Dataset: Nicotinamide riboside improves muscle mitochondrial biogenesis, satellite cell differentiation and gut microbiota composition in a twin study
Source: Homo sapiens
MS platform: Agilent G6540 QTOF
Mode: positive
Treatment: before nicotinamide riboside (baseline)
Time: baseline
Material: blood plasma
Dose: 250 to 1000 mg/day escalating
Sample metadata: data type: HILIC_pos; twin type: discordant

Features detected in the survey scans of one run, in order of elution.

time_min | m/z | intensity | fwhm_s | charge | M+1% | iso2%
2.55 | 408.331 | 4.1e2 | 12 | - | - | -
2.56 | 483.409 | 1.8e3 | 62 | - | - | -
2.56 | 114.127 | 1.3e3 | 3 | - | - | -
2.56 | 272.233 | 6.5e2 | 13 | - | - | -
2.56 | 347.314 | 4.7e2 | 23 | - | - | -
2.56 | 472.370 | 3.8e2 | 4 | - | - | -
2.58 | 540.447 | 1.7e3 | 155 | - | - | -
2.58 | 243.286 | 1.1e3 | 10 | - | - | -
2.58 | 279.170 | 1.0e3 | 4 | - | - | -
2.58 | 288.230 | 6.2e2 | 5 | - | - | -
2.58 | 156.114 | 5.5e2 | 16 | - | - | -
2.58 | 119.089 | 5.2e2 | 5 | - | - | -
2.58 | 288.089 | 4.7e2 | 15 | - | - | -
2.58 | 199.182 | 4.4e2 | 6 | - | - | -
2.58 | 341.130 | 3.9e2 | 7 | - | - | -
2.59 | 337.143 | 1.1e3 | 6 | - | - | -
2.59 | 259.014 | 8.0e2 | 6 | - | - | -
2.59 | 262.254 | 6.3e2 | 7 | - | - | -
2.60 | 64.015 | 1.9e3 | 23 | - | - | -
2.60 | 359.124 | 8.9e2 | 10 | - | - | -
2.60 | 257.221 | 6.9e2 | 26 | - | - | -
2.60 | 312.160 | 6.2e2 | 5 | - | - | -
2.60 | 168.124 | 6.0e2 | 9 | - | - | -
2.60 | 454.370 | 4.9e2 | 5 | - | - | -
2.60 | 300.207 | 4.7e2 | 10 | - | - | -
2.60 | 398.373 | 4.2e2 | 3 | - | - | -
2.61 | 227.175 | 1.6e3 | 24 | - | - | -
2.61 | 302.197 | 1.2e3 | 6 | - | - | -
2.61 | 178.090 | 8.6e2 | 2 | - | - | -
2.61 | 498.395 | 4.6e2 | 4 | - | - | -
2.61 | 784.581 | 4.6e2 | 4 | - | - | -
2.61 | 396.356 | 4.0e2 | 15 | - | - | -
2.62 | 190.050 | 1.8e3 | 4 | - | - | -
2.62 | 139.123 | 1.7e3 | 26 | - | - | -
2.62 | 266.224 | 7.5e2 | 23 | - | - | -
2.62 | 117.138 | 7.0e2 | 7 | - | - | -
2.62 | 330.098 | 5.9e2 | 6 | - | - | -
2.62 | 285.300 | 5.1e2 | 6 | - | - | -
2.62 | 162.127 | 5.1e2 | 22 | - | - | -
2.63 | 142.096 | 6.1e2 | 13 | - | - | -
2.63 | 659.512 | 4.7e2 | 30 | - | - | -
2.63 | 492.186 | 4.6e2 | 7 | - | - | -
2.63 | 127.086 | 4.2e2 | 7 | - | - | -
2.64 | 644.495 | 8.2e2 | 20 | 1 | 37 | -
2.64 | 256.175 | 5.4e2 | 11 | - | - | -
2.64 | 665.461 | 4.7e2 | 48 | - | - | -
2.64 | 226.127 | 4.1e2 | 4 | - | - | -
2.64 | 250.179 | 4.0e2 | 4 | - | - | -
2.65 | 231.083 | 9.3e2 | 5 | - | - | -
2.65 | 146.117 | 8.2e2 | 4 | - | - | -
2.66 | 237.233 | 5.2e2 | 15 | - | - | -
2.66 | 363.308 | 4.1e2 | 3 | - | - | -
2.67 | 409.371 | 8.8e2 | 29 | - | - | -
2.67 | 538.537 | 5.0e2 | 6 | - | - | -
2.67 | 181.132 | 4.9e2 | 7 | - | - | -
2.67 | 437.376 | 4.2e2 | 6 | - | - | -
2.67 | 408.330 | 3.9e2 | 10 | - | - | -
2.68 | 243.288 | 1.1e3 | 9 | - | - | -
2.68 | 565.570 | 9.3e2 | 2 | - | - | -
2.68 | 316.322 | 8.1e2 | 14 | - | - | -
2.68 | 585.477 | 5.4e2 | 20 | - | - | -
2.68 | 311.137 | 4.5e2 | 4 | - | - | -
2.68 | 152.099 | 4.1e2 | 5 | - | - | -
2.68 | 472.377 | 3.9e2 | 11 | - | - | -
2.69 | 158.963 | 6.3e2 | 10 | - | - | -
2.69 | 349.295 | 5.9e2 | 10 | - | - | -
2.69 | 213.196 | 5.3e2 | 28 | - | - | -
2.70 | 299.140 | 6.9e2 | 7 | - | - | -
2.70 | 266.222 | 6.0e2 | 19 | - | - | -
2.70 | 229.201 | 5.3e2 | 7 | - | - | -
2.70 | 391.343 | 5.1e2 | 11 | - | - | -
2.70 | 155.117 | 5.1e2 | 9 | - | - | -
2.70 | 142.096 | 4.3e2 | 4 | - | - | -
2.70 | 484.407 | 4.3e2 | 5 | - | - | -
2.72 | 682.356 | 2.3e3 | 5 | 1 | 39 | -
2.72 | 484.341 | 7.1e2 | 7 | 1 | 45 | -
2.72 | 365.344 | 5.0e2 | 20 | - | - | -
2.72 | 454.371 | 4.6e2 | 9 | - | - | -
2.72 | 228.231 | 4.4e2 | 7 | - | - | -
2.72 | 675.675 | 4.2e2 | 7 | - | - | -
2.72 | 107.070 | 4.1e2 | 3 | - | - | -
2.73 | 114.055 | 1.2e3 | 7 | - | - | -
2.73 | 661.376 | 9.2e2 | 5 | - | - | -
2.73 | 363.310 | 6.4e2 | 6 | - | - | -
2.73 | 274.017 | 4.3e2 | 5 | - | - | -
2.73 | 704.340 | 3.9e2 | 5 | - | - | -
2.74 | 660.374 | 1.8e3 | 6 | 1 | 56 | -
2.74 | 378.325 | 8.6e2 | 11 | - | - | -
2.74 | 440.382 | 5.2e2 | 39 | - | - | -
2.74 | 195.185 | 4.8e2 | 24 | - | - | -
2.74 | 330.098 | 4.7e2 | 10 | - | - | -
2.74 | 289.292 | 4.4e2 | 8 | - | - | -
2.74 | 266.174 | 4.2e2 | 4 | - | - | -
2.75 | 195.147 | 5.6e2 | 4 | - | - | -
2.75 | 181.134 | 5.2e2 | 7 | - | - | -
2.76 | 210.162 | 7.7e2 | 15 | - | - | -
2.76 | 364.307 | 6.7e2 | 14 | - | - | -
2.76 | 234.222 | 6.0e2 | 10 | - | - | -
2.76 | 513.424 | 6.0e2 | 4 | - | - | -
2.76 | 59.060 | 5.6e2 | 23 | - | - | -
2.76 | 141.103 | 4.1e2 | 15 | - | - | -
2.77 | 137.046 | 5.6e2 | 7 | - | - | -
2.77 | 172.098 | 3.9e2 | 7 | - | - | -
2.78 | 490.206 | 8.5e2 | 6 | - | - | -
2.78 | 262.254 | 5.5e2 | 3 | - | - | -
2.79 | 226.159 | 1.2e3 | 46 | - | - | -
2.79 | 239.149 | 7.9e2 | 34 | - | - | -
2.79 | 679.510 | 5.2e2 | 31 | - | - | -
2.79 | 391.339 | 5.0e2 | 4 | - | - | -
2.79 | 318.192 | 4.6e2 | 5 | - | - | -
2.80 | 347.316 | 5.0e2 | 11 | - | - | -
2.80 | 520.337 | 4.7e2 | 25 | - | - | -
2.80 | 131.162 | 4.7e2 | 13 | - | - | -
2.80 | 229.196 | 4.5e2 | 4 | - | - | -
2.80 | 407.335 | 3.9e2 | 12 | - | - | -
2.81 | 144.102 | 7.3e2 | 6 | - | - | -
2.81 | 199.132 | 6.8e2 | 7 | - | - | -
2.81 | 337.145 | 5.4e2 | 5 | - | - | -
2.81 | 354.343 | 4.2e2 | 8 | - | - | -
2.82 | 243.132 | 1.0e3 | 6 | - | - | -
2.82 | 224.129 | 4.9e2 | 7 | - | - | -
2.82 | 398.374 | 4.5e2 | 3 | - | - | -
2.82 | 484.405 | 4.3e2 | 4 | - | - | -
2.82 | 272.235 | 4.2e2 | 7 | - | - | -
2.82 | 651.533 | 4.2e2 | 5 | - | - | -
2.83 | 158.118 | 1.5e3 | 5 | - | - | -
2.83 | 625.520 | 7.4e2 | 7 | - | - | -
2.83 | 907.528 | 4.1e2 | 8 | - | - | -
2.83 | 760.579 | 3.9e2 | 16 | - | - | -
2.84 | 909.546 | 1.8e3 | 6 | 1 | 56 | 21
2.84 | 557.445 | 7.6e2 | 35 | - | - | -
2.84 | 887.562 | 7.5e2 | 4 | 1 | 49 | -
2.84 | 372.275 | 6.2e2 | 9 | - | - | -
2.84 | 675.675 | 5.4e2 | 25 | - | - | -
2.84 | 931.531 | 5.3e2 | 6 | - | - | -
2.84 | 142.097 | 5.0e2 | 12 | - | - | -
2.84 | 283.173 | 4.6e2 | 7 | - | - | -
2.84 | 498.399 | 4.0e2 | 10 | - | - | -
2.85 | 276.196 | 1.2e3 | 18 | - | - | -
2.85 | 263.110 | 6.9e2 | 4 | - | - | -
2.85 | 428.340 | 6.8e2 | 6 | - | - | -
2.85 | 193.141 | 6.7e2 | 15 | - | - | -
2.86 | 226.178 | 7.2e2 | 9 | - | - | -
2.86 | 167.073 | 6.8e2 | 7 | - | - | -
2.86 | 181.133 | 6.7e2 | 10 | - | - | -
2.86 | 157.170 | 5.0e2 | 12 | - | - | -
2.86 | 153.101 | 4.5e2 | 10 | - | - | -
2.86 | 124.039 | 4.1e2 | 7 | - | - | -
2.86 | 297.128 | 4.0e2 | 3 | - | - | -
2.87 | 628.498 | 9.1e2 | 5 | - | - | -
2.87 | 180.101 | 9.0e2 | 7 | - | - | -
2.87 | 325.202 | 4.6e2 | 9 | - | - | -
2.87 | 251.184 | 4.5e2 | 20 | - | - | -
2.88 | 337.317 | 5.9e2 | 8 | - | - | -
2.88 | 111.091 | 4.9e2 | 27 | - | - | -
2.89 | 707.490 | 7.3e2 | 33 | - | - | -
2.89 | 346.221 | 4.7e2 | 4 | - | - | -
2.89 | 174.126 | 4.1e2 | 5 | - | - | -
2.90 | 105.954 | 1.6e3 | 25 | - | - | -
2.90 | 242.223 | 6.0e2 | 10 | - | - | -
2.90 | 236.940 | 3.9e2 | 6 | - | - | -
2.91 | 513.419 | 6.8e2 | 22 | - | - | -
2.91 | 158.067 | 5.6e2 | 5 | - | - | -
2.91 | 300.198 | 4.6e2 | 4 | - | - | -
2.91 | 710.208 | 4.2e2 | 35 | - | - | -
2.92 | 496.420 | 2.1e3 | 101 | - | - | -
2.92 | 351.329 | 8.6e2 | 8 | - | - | -
2.92 | 129.102 | 8.0e2 | 10 | - | - | -
2.92 | 90.935 | 5.6e2 | 15 | - | - | -
2.92 | 250.178 | 5.2e2 | 10 | - | - | -
2.92 | 172.097 | 4.0e2 | 19 | - | - | -
2.93 | 422.353 | 6.6e2 | 5 | - | - | -
2.93 | 322.285 | 6.6e2 | 25 | - | - | -
2.93 | 195.149 | 5.4e2 | 17 | - | - | -
2.93 | 585.476 | 5.2e2 | 23 | - | - | -
2.93 | 659.509 | 4.3e2 | 26 | - | - | -
2.94 | 151.096 | 2.1e3 | 100 | - | - | -
2.94 | 428.337 | 9.0e2 | 24 | 1 | 35 | -
2.94 | 881.516 | 5.0e2 | 6 | - | - | -
2.94 | 484.384 | 4.5e2 | 7 | - | - | -
2.95 | 599.501 | 9.3e2 | 6 | - | - | -
2.95 | 363.310 | 6.2e2 | 29 | - | - | -
2.95 | 702.542 | 5.2e2 | 9 | - | - | -
2.95 | 257.223 | 5.1e2 | 12 | - | - | -
2.96 | 285.298 | 9.2e2 | 15 | - | - | -
2.96 | 882.518 | 5.4e2 | 4 | - | - | -
2.96 | 283.176 | 5.1e2 | 6 | - | - | -
2.96 | 266.226 | 4.8e2 | 7 | - | - | -
2.96 | 288.228 | 4.4e2 | 6 | - | - | -
2.96 | 440.384 | 4.2e2 | 6 | - | - | -
2.96 | 629.551 | 3.9e2 | 3 | - | - | -
2.97 | 199.130 | 7.4e2 | 19 | - | - | -
2.97 | 428.381 | 5.4e2 | 10 | - | - | -
2.97 | 229.198 | 5.2e2 | 13 | - | - | -
2.98 | 391.285 | 6.7e2 | 12 | - | - | -
2.98 | 319.288 | 5.7e2 | 5 | - | - | -
2.99 | 337.146 | 5.7e2 | 3 | - | - | -
2.99 | 237.232 | 5.2e2 | 29 | - | - | -
2.99 | 155.117 | 4.0e2 | 18 | - | - | -
3.00 | 145.076 | 4.8e2 | 9 | - | - | -
